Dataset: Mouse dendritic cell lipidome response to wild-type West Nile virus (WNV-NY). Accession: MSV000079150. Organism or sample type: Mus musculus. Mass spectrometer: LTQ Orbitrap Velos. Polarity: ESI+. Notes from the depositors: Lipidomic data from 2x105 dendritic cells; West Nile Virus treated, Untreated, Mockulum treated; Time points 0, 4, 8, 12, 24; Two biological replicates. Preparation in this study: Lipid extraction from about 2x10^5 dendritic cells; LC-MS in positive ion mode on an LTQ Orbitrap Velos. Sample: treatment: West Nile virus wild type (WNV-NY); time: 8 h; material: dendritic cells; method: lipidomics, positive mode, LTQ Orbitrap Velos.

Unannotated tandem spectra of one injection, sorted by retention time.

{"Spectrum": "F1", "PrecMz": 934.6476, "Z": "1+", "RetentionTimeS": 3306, "mz_array": [527.398, 581.468, 583.363, 637.491, 674.624, 675.416, 691.877, 693.253, 731.487, 748.783, 749.436, 750.478, 787.544, 804.331, 805.433, 843.688, 860.848, 861.546, 874.916, 899.711, 916.978, 917.870, 924.137], "intensity_array": [44, 39, 34, 41, 21, 20, 20, 156, 277, 187, 999, 32, 142, 59, 234, 98, 47, 81, 21, 54, 46, 43, 47]}

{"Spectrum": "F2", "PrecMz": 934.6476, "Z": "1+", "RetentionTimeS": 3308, "mz_array": [433.368, 476.966, 527.370, 537.568, 583.304, 627.853, 637.379, 639.495, 642.205, 663.706, 675.588, 692.234, 693.373, 694.585, 726.622, 731.485, 732.115, 747.821, 748.723, 749.411, 787.553, 803.255, 804.549, 805.572, 806.756, 808.624, 809.561, 814.081, 829.455, 843.585, 861.505, 878.445, 899.721, 902.867, 917.141, 925.708], "intensity_array": [43, 73, 118, 25, 58, 51, 86, 104, 29, 61, 47, 69, 380, 35, 27, 382, 32, 26, 334, 999, 102, 35, 72, 405, 27, 26, 27, 24, 22, 206, 122, 29, 67, 28, 67, 44]}

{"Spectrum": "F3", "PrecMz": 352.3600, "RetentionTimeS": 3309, "mz_array": [111.137, 123.150, 128.108, 135.162, 138.125, 142.142, 149.138, 156.200, 167.181, 181.198, 193.969, 198.227, 205.209, 212.094, 221.219, 226.232, 247.229, 254.297, 268.305, 282.319, 316.260, 317.376, 324.305, 333.702, 334.379, 335.360], "intensity_array": [48, 21, 21, 28, 36, 29, 29, 27, 26, 26, 20, 37, 23, 73, 41, 51, 31, 54, 93, 157, 36, 480, 29, 97, 512, 999]}

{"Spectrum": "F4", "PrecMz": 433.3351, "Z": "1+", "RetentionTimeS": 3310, "mz_array": [85.107, 99.104, 127.062, 141.155, 148.975, 167.157, 275.092, 289.100, 293.188, 307.234, 321.009, 377.154, 415.458], "intensity_array": [476, 181, 741, 660, 159, 28, 949, 999, 192, 242, 36, 83, 74]}

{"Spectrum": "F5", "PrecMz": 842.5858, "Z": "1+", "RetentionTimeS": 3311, "mz_array": [184.052, 219.159, 406.331, 455.416, 488.453, 512.445, 534.519, 542.423, 573.952, 578.542, 580.280, 624.407, 625.495, 655.525, 656.785, 657.662, 689.235, 700.338, 701.561, 742.564, 745.471, 772.457, 781.068, 782.570, 783.738, 785.539, 786.427, 787.499, 796.513, 801.730, 806.651, 807.710, 808.681, 824.586, 825.604, 834.669], "intensity_array": [206, 43, 190, 42, 34, 36, 43, 40, 36, 35, 39, 999, 164, 62, 65, 111, 110, 83, 60, 47, 38, 35, 41, 68, 65, 65, 63, 291, 153, 37, 33, 124, 45, 164, 103, 57]}

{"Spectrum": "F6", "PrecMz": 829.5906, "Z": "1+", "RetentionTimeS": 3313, "mz_array": [203.137, 219.104, 220.041, 634.546, 644.767, 646.620, 689.000, 717.342, 724.620, 769.518, 770.606, 771.564, 773.517, 784.596, 786.580, 811.739, 812.548], "intensity_array": [101, 999, 27, 21, 25, 39, 31, 23, 21, 74, 81, 34, 95, 20, 21, 125, 37]}

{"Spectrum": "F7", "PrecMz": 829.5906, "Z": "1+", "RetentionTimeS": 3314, "mz_array": [184.067, 203.109, 219.096, 219.947, 283.175, 309.352, 317.295, 610.495, 688.695, 700.375, 728.383, 769.602, 770.586, 771.456, 772.519, 773.443, 811.761, 812.554], "intensity_array": [22, 53, 999, 20, 22, 30, 22, 34, 21, 23, 38, 37, 73, 45, 40, 129, 123, 67]}

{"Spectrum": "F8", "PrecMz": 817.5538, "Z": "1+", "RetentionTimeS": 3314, "mz_array": [93.054, 121.925, 125.074, 144.106, 144.114, 163.113, 167.972, 184.075, 185.078, 195.036, 197.886, 219.176, 220.115, 268.977, 277.306, 336.194, 377.094, 446.320, 487.786, 541.655, 550.297, 552.735, 590.008, 621.327, 632.334, 673.222, 680.806, 787.090], "intensity_array": [34, 40, 34, 29, 31, 190, 34, 727, 82, 68, 40, 999, 34, 36, 34, 255, 34, 47, 36, 37, 37, 35, 36, 37, 35, 39, 46, 36]}

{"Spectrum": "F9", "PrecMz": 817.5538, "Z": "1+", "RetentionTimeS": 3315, "mz_array": [184.123, 195.012, 219.108, 220.001, 469.355, 470.182, 505.377, 520.507, 525.426, 526.300, 554.450, 564.421, 576.246, 582.403, 623.562, 630.607, 632.308, 634.796, 660.611, 676.517, 687.730, 688.430, 743.853, 744.565, 755.861, 757.523, 758.541, 761.457, 771.876, 772.632, 782.710, 798.989, 800.046, 800.749], "intensity_array": [44, 55, 593, 27, 21, 25, 51, 20, 22, 77, 24, 20, 598, 106, 28, 31, 999, 25, 28, 68, 90, 613, 33, 201, 28, 59, 78, 58, 57, 502, 48, 32, 99, 110]}

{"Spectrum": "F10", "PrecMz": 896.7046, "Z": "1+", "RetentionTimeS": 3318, "mz_array": [183.995, 227.281, 309.358, 317.118, 412.918, 459.440, 478.508, 496.437, 507.601, 508.441, 515.262, 571.516, 595.664, 601.680, 615.367, 617.667, 633.115, 676.365, 679.356, 712.774, 785.706, 808.772, 811.764, 817.471, 840.572, 851.558, 853.524, 867.324, 879.033, 879.744], "intensity_array": [205, 152, 251, 187, 210, 64, 121, 232, 310, 238, 333, 336, 96, 120, 999, 236, 174, 99, 104, 140, 146, 113, 629, 65, 217, 224, 224, 153, 189, 263]}

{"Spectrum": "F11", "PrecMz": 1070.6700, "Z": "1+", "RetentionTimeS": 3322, "mz_array": [277.225, 291.101, 432.351, 508.572, 634.014, 650.453, 679.215, 754.104, 772.032, 785.867, 815.112, 836.879, 869.868, 928.184, 937.705, 958.555, 1010.452, 1013.329, 1014.621, 1015.591, 1026.807, 1034.483, 1040.535, 1052.777], "intensity_array": [94, 85, 73, 71, 86, 190, 68, 151, 66, 93, 85, 172, 170, 121, 76, 55, 72, 182, 999, 94, 87, 99, 43, 377]}

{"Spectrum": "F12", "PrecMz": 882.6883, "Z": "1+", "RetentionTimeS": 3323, "mz_array": [246.260, 285.200, 446.265, 447.421, 466.950, 518.266, 521.524, 580.710, 605.014, 622.264, 627.621, 638.467, 642.616, 664.445, 665.467, 697.699, 735.605, 757.233, 772.020, 782.589, 795.526, 796.878, 797.606, 800.280, 801.621, 824.676, 826.706, 827.458, 828.722, 837.495, 846.827, 847.904, 850.666, 852.962, 864.686, 865.857], "intensity_array": [228, 136, 276, 178, 227, 248, 131, 140, 325, 591, 639, 130, 139, 866, 446, 373, 206, 191, 248, 188, 536, 141, 139, 142, 186, 580, 308, 140, 185, 164, 146, 519, 300, 185, 999, 261]}

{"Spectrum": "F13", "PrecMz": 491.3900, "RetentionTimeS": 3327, "mz_array": [181.136, 253.235, 280.322, 281.312, 325.155, 327.352, 328.217, 329.354, 330.380, 337.363, 349.360, 351.253, 393.332, 403.492, 405.494, 417.367, 419.158, 431.493, 433.530, 435.756, 445.481, 446.391, 455.411, 459.406, 463.412, 473.473, 474.430, 475.072], "intensity_array": [24, 31, 28, 52, 22, 33, 136, 203, 172, 26, 23, 32, 48, 44, 27, 66, 79, 69, 39, 98, 123, 276, 134, 45, 142, 999, 50, 21]}

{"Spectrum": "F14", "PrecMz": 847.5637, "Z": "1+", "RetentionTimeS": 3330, "mz_array": [219.133, 468.270, 524.343, 552.369, 574.199, 580.341, 770.573, 798.515, 812.602], "intensity_array": [131, 34, 46, 664, 28, 35, 999, 79, 51]}

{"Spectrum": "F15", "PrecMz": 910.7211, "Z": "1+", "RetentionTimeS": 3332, "mz_array": [256.252, 266.906, 282.931, 285.083, 306.100, 309.248, 311.294, 326.155, 388.461, 494.238, 503.255, 570.338, 588.229, 589.446, 605.204, 628.701, 649.562, 650.567, 651.309, 655.632, 656.330, 690.505, 691.632, 697.594, 716.607, 725.636, 726.346, 757.951, 767.692, 768.456, 774.756, 810.718, 824.604, 865.937, 892.460, 893.807], "intensity_array": [229, 92, 117, 152, 83, 175, 107, 98, 164, 98, 135, 147, 88, 92, 152, 201, 364, 999, 221, 108, 117, 86, 183, 109, 85, 119, 82, 115, 197, 89, 170, 304, 102, 83, 247, 239]}

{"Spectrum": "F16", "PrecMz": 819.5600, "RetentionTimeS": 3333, "mz_array": [184.057, 219.194, 220.102, 483.244, 506.331, 509.378, 527.483, 555.588, 565.604, 566.459, 576.419, 577.303, 578.337, 583.350, 584.290, 591.444, 602.536, 632.692, 633.362, 634.393, 678.725, 687.611, 689.266, 690.512, 705.425, 729.375, 745.561, 746.538, 763.514, 774.395, 775.259, 783.791, 784.464, 787.445, 801.674, 802.659], "intensity_array": [100, 168, 110, 31, 35, 26, 32, 32, 35, 40, 250, 760, 626, 61, 83, 32, 83, 124, 165, 375, 94, 33, 273, 481, 50, 30, 107, 79, 70, 999, 40, 35, 78, 31, 55, 206]}

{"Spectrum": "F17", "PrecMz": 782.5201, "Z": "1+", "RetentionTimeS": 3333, "mz_array": [125.001, 184.075, 219.176, 260.167, 303.173, 346.179], "intensity_array": [21, 923, 999, 469, 232, 339]}

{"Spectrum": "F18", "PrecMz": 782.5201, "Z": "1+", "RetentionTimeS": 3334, "mz_array": [184.029, 219.159, 244.116, 260.155, 303.135, 346.186, 564.332, 564.968, 723.559], "intensity_array": [150, 47, 21, 416, 96, 435, 999, 35, 29]}

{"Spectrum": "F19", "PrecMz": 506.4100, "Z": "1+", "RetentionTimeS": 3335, "mz_array": [220.189, 224.944, 253.130, 260.107, 283.051, 307.240, 322.303, 352.342, 358.277, 366.360, 383.340, 400.187, 409.365, 416.315, 418.287, 419.181, 433.333, 434.510, 447.255, 450.372, 451.316, 454.364, 459.510, 461.452, 463.282, 465.307, 471.563, 474.354, 477.459, 478.727, 487.551, 488.438, 489.355, 490.118, 495.496, 497.952], "intensity_array": [29, 29, 55, 31, 32, 64, 77, 39, 34, 33, 37, 62, 54, 31, 56, 35, 49, 99, 999, 158, 42, 30, 44, 214, 58, 29, 75, 96, 69, 69, 76, 803, 619, 54, 34, 58]}

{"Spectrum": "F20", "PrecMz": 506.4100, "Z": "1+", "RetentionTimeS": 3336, "mz_array": [137.137, 225.260, 241.247, 242.271, 242.974, 253.004, 280.285, 281.336, 284.247, 288.304, 308.376, 311.371, 334.326, 378.277, 407.104, 416.457, 417.419, 433.454, 436.350, 447.370, 450.164, 451.028, 452.492, 460.533, 461.502, 462.465, 463.516, 471.510, 473.689, 475.289, 476.551, 478.564, 488.474, 489.434, 490.278, 498.253], "intensity_array": [40, 40, 40, 32, 24, 94, 31, 27, 26, 30, 26, 45, 31, 26, 25, 24, 54, 44, 29, 783, 45, 51, 55, 82, 120, 32, 24, 65, 33, 83, 23, 96, 999, 783, 27, 44]}

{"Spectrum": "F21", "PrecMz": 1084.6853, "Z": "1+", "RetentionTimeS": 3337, "mz_array": [310.341, 434.369, 460.165, 463.283, 479.117, 481.313, 503.776, 523.779, 532.319, 616.342, 648.735, 652.536, 667.490, 668.254, 692.430, 703.435, 724.343, 767.683, 802.611, 810.808, 897.361, 920.713, 928.537, 930.847, 940.967, 944.979, 947.692, 971.801, 983.484, 1011.548, 1028.712, 1040.275, 1049.836, 1066.849, 1067.957], "intensity_array": [125, 221, 97, 508, 149, 383, 449, 96, 431, 201, 205, 311, 663, 189, 303, 205, 211, 999, 297, 308, 122, 196, 134, 424, 449, 302, 193, 489, 508, 444, 269, 494, 717, 560, 751]}

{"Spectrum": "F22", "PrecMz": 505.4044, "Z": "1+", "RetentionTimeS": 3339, "mz_array": [153.064, 221.181, 225.010, 251.177, 253.291, 267.258, 280.258, 281.118, 283.177, 301.348, 324.184, 328.007, 350.066, 359.185, 373.292, 377.454, 396.360, 406.921, 415.462, 417.442, 418.180, 429.515, 431.363, 433.429, 445.490, 447.498, 449.385, 451.478, 459.474, 460.693, 462.212, 469.556, 473.540, 487.510, 488.400, 496.938], "intensity_array": [31, 49, 85, 46, 44, 29, 43, 40, 39, 74, 26, 29, 33, 24, 33, 71, 34, 131, 40, 73, 52, 28, 70, 61, 70, 85, 83, 32, 64, 54, 31, 86, 121, 999, 638, 40]}

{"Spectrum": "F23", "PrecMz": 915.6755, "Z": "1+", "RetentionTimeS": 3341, "mz_array": [285.297, 319.117, 382.186, 390.124, 460.303, 469.369, 470.163, 509.232, 511.395, 513.272, 530.231, 556.173, 590.631, 601.442, 634.414, 664.337, 673.511, 685.556, 722.944, 768.458, 771.761, 788.233, 796.244, 824.870, 828.703, 829.589, 830.685, 839.729, 841.601, 855.855, 857.697, 859.794, 879.506, 880.626, 888.669, 897.941], "intensity_array": [30, 43, 25, 60, 24, 999, 45, 97, 74, 31, 43, 30, 31, 37, 41, 24, 26, 37, 42, 27, 32, 41, 49, 117, 37, 59, 34, 101, 53, 31, 54, 39, 34, 51, 51, 53]}

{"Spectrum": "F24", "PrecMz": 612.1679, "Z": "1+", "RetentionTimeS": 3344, "mz_array": [355.071, 357.070, 443.179, 444.185, 499.243, 500.246, 555.305, 556.310], "intensity_array": [38, 53, 46, 70, 406, 999, 79, 294]}

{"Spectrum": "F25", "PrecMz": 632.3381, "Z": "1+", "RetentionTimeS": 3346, "mz_array": [156.169, 163.063, 174.153, 264.267, 283.221, 293.283, 309.234, 341.201, 344.216, 347.263, 349.823, 393.388, 426.936, 440.451, 441.439, 442.375, 461.382, 471.521, 476.769, 481.857, 491.168, 510.996, 520.203, 543.422, 545.726, 558.589, 576.287, 581.470, 587.483, 596.319, 597.318, 600.579, 601.872, 613.628, 614.538, 615.436], "intensity_array": [57, 133, 355, 57, 32, 39, 26, 21, 25, 46, 26, 27, 25, 999, 373, 21, 25, 34, 23, 51, 27, 23, 58, 21, 22, 27, 176, 21, 47, 45, 27, 22, 43, 86, 288, 86]}

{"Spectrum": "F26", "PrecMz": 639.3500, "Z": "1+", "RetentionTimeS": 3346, "mz_array": [90.974, 98.979, 124.882, 127.935, 136.872, 144.017, 249.896, 283.903, 331.133, 338.028, 369.187, 375.998, 377.092, 387.194, 393.088, 395.095, 411.141, 433.158, 479.341, 495.991, 526.189, 527.189, 582.252, 583.253, 586.539], "intensity_array": [29, 27, 27, 28, 33, 27, 28, 26, 137, 27, 50, 31, 46, 139, 38, 57, 29, 197, 30, 25, 96, 236, 175, 999, 30]}

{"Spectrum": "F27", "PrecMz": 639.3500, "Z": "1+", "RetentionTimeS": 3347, "mz_array": [387.160, 433.154, 527.146, 581.706, 582.405, 583.294, 584.099, 620.626, 621.761, 622.366, 623.053], "intensity_array": [66, 183, 37, 70, 207, 999, 50, 35, 260, 976, 35]}

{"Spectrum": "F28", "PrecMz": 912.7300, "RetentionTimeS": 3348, "mz_array": [218.118, 219.165, 227.249, 255.244, 283.058, 290.201, 311.298, 504.256, 509.346, 560.340, 604.538, 638.740, 644.613, 651.645, 652.556, 658.320, 670.583, 694.624, 706.531, 719.818, 776.556, 794.750, 800.631, 802.523, 816.532, 838.194, 839.449, 849.719, 876.603, 877.473, 883.695, 888.373, 894.629, 895.767, 896.764, 912.744], "intensity_array": [71, 69, 103, 818, 204, 124, 95, 155, 126, 86, 182, 85, 79, 113, 96, 122, 124, 69, 67, 116, 71, 181, 102, 94, 69, 65, 61, 120, 167, 181, 80, 105, 179, 317, 61, 999]}

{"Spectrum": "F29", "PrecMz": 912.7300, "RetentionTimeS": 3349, "mz_array": [227.129, 255.185, 283.291, 312.268, 331.668, 384.107, 387.435, 433.447, 465.298, 492.551, 584.658, 586.592, 616.258, 632.531, 651.719, 652.580, 656.276, 659.319, 666.751, 676.372, 693.573, 698.201, 757.690, 788.422, 798.463, 808.487, 827.784, 852.751, 855.474, 857.834, 862.690, 868.668, 876.511, 893.032, 894.743, 895.437], "intensity_array": [661, 999, 192, 81, 208, 72, 120, 156, 158, 215, 83, 87, 146, 165, 178, 309, 158, 92, 143, 106, 109, 114, 73, 175, 255, 215, 244, 178, 110, 86, 610, 95, 184, 129, 271, 256]}

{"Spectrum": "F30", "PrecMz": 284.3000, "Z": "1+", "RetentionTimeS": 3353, "mz_array": [88.126, 97.118, 129.121, 149.095, 150.078, 153.181, 158.197, 168.137, 169.139, 177.158, 192.166, 198.140, 200.244, 213.223, 223.016, 224.169, 248.263, 249.284, 256.206, 266.293, 267.238], "intensity_array": [26, 33, 22, 22, 36, 28, 81, 22, 21, 27, 30, 20, 23, 41, 29, 36, 141, 480, 80, 436, 999]}

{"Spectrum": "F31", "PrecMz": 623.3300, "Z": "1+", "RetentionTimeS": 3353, "mz_array": [91.055, 133.103, 147.118, 148.121, 161.134, 163.017, 189.165, 190.168, 223.053, 225.070, 226.072, 229.101, 230.105, 239.048, 239.085, 240.053, 240.088, 244.999, 246.003, 247.004, 279.116, 280.120, 295.112, 296.115, 321.031, 322.035, 323.039, 338.199, 377.094, 378.098, 379.099, 415.184, 416.186, 433.157, 434.160, 435.163], "intensity_array": [33, 32, 354, 198, 38, 32, 52, 50, 53, 77, 45, 68, 26, 64, 51, 40, 61, 279, 88, 54, 37, 29, 53, 60, 101, 57, 31, 27, 157, 146, 64, 49, 100, 557, 999, 503]}

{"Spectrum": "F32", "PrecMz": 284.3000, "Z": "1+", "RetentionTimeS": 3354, "mz_array": [88.074, 102.119, 111.130, 116.108, 123.049, 124.143, 126.115, 136.109, 137.160, 139.090, 142.180, 149.144, 150.113, 151.180, 158.148, 163.200, 163.972, 166.106, 167.117, 182.168, 186.125, 196.178, 210.125, 213.185, 214.209, 224.161, 228.202, 242.001, 247.224, 248.265, 249.208, 252.111, 256.310, 266.197, 267.201, 267.935], "intensity_array": [40, 37, 27, 51, 43, 33, 43, 32, 28, 27, 58, 41, 45, 45, 232, 41, 31, 75, 28, 41, 71, 33, 25, 52, 96, 40, 44, 41, 55, 239, 665, 35, 180, 637, 999, 46]}

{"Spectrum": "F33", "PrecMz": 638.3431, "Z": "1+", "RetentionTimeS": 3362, "mz_array": [337.024, 393.087, 394.092, 525.184, 526.186, 581.245, 582.250], "intensity_array": [37, 82, 66, 86, 242, 143, 999]}

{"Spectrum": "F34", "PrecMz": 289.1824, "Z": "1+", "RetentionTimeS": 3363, "mz_array": [113.055, 122.975, 124.029, 137.063, 145.086, 149.128, 157.134, 161.039, 163.184, 166.203, 173.991, 177.142, 179.174, 187.209, 189.105, 191.235, 197.072, 201.186, 205.249, 209.158, 215.101, 217.764, 219.131, 219.787, 225.201, 233.116, 246.993, 257.810, 271.293], "intensity_array": [38, 100, 27, 37, 88, 96, 24, 83, 151, 36, 81, 150, 61, 156, 42, 109, 82, 38, 79, 52, 79, 62, 102, 127, 56, 123, 123, 39, 999]}

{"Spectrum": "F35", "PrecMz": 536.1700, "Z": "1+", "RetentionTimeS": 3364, "mz_array": [149.046, 167.057, 221.086, 223.066, 225.045, 239.097, 281.054, 299.064, 326.968, 341.021, 344.979, 355.073, 359.031, 415.040, 463.418, 503.112], "intensity_array": [470, 198, 86, 94, 36, 68, 447, 999, 36, 67, 193, 24, 168, 490, 30, 34]}

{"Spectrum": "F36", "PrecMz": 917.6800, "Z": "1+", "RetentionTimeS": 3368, "mz_array": [277.176, 286.961, 291.716, 374.258, 469.462, 470.473, 471.423, 537.508, 539.425, 558.577, 559.423, 569.847, 574.486, 598.420, 627.612, 643.522, 657.478, 661.903, 673.555, 676.450, 678.473, 698.578, 718.841, 727.365, 810.421, 811.463, 832.698, 841.544, 859.667, 861.776, 872.090, 879.887, 882.715, 899.144, 900.243, 900.944], "intensity_array": [149, 85, 80, 112, 999, 651, 840, 82, 96, 126, 77, 87, 190, 130, 111, 122, 115, 84, 167, 191, 190, 101, 125, 182, 107, 105, 159, 93, 79, 124, 86, 122, 87, 218, 466, 305]}

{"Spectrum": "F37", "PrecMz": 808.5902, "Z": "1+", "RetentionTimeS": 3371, "mz_array": [184.013, 370.153, 371.247, 588.410, 589.432, 590.389, 623.594, 667.615, 749.674, 790.659], "intensity_array": [999, 49, 42, 40, 85, 54, 56, 34, 41, 28]}

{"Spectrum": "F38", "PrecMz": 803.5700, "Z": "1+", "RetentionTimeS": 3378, "mz_array": [100.986, 111.871, 184.075, 219.176, 220.179, 221.182, 228.039, 254.306, 311.235, 339.291, 372.419, 375.656, 607.430, 716.751, 747.510, 785.707], "intensity_array": [33, 35, 142, 999, 778, 158, 41, 40, 45, 140, 35, 36, 36, 37, 41, 41]}

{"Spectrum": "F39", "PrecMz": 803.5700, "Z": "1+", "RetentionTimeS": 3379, "mz_array": [203.138, 204.149, 219.126, 220.130, 221.130, 339.288, 505.421, 561.412, 562.358, 730.283, 784.247, 785.062, 785.838, 786.529], "intensity_array": [59, 53, 999, 790, 189, 25, 22, 41, 29, 160, 21, 36, 213, 418]}

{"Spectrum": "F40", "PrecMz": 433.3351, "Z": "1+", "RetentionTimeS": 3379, "mz_array": [99.123, 127.051, 141.109, 149.014, 275.140, 279.255, 287.355, 289.125, 289.740, 293.158, 307.187, 321.182, 377.163, 415.453, 416.316], "intensity_array": [144, 483, 666, 441, 898, 28, 21, 999, 21, 163, 202, 68, 321, 241, 31]}
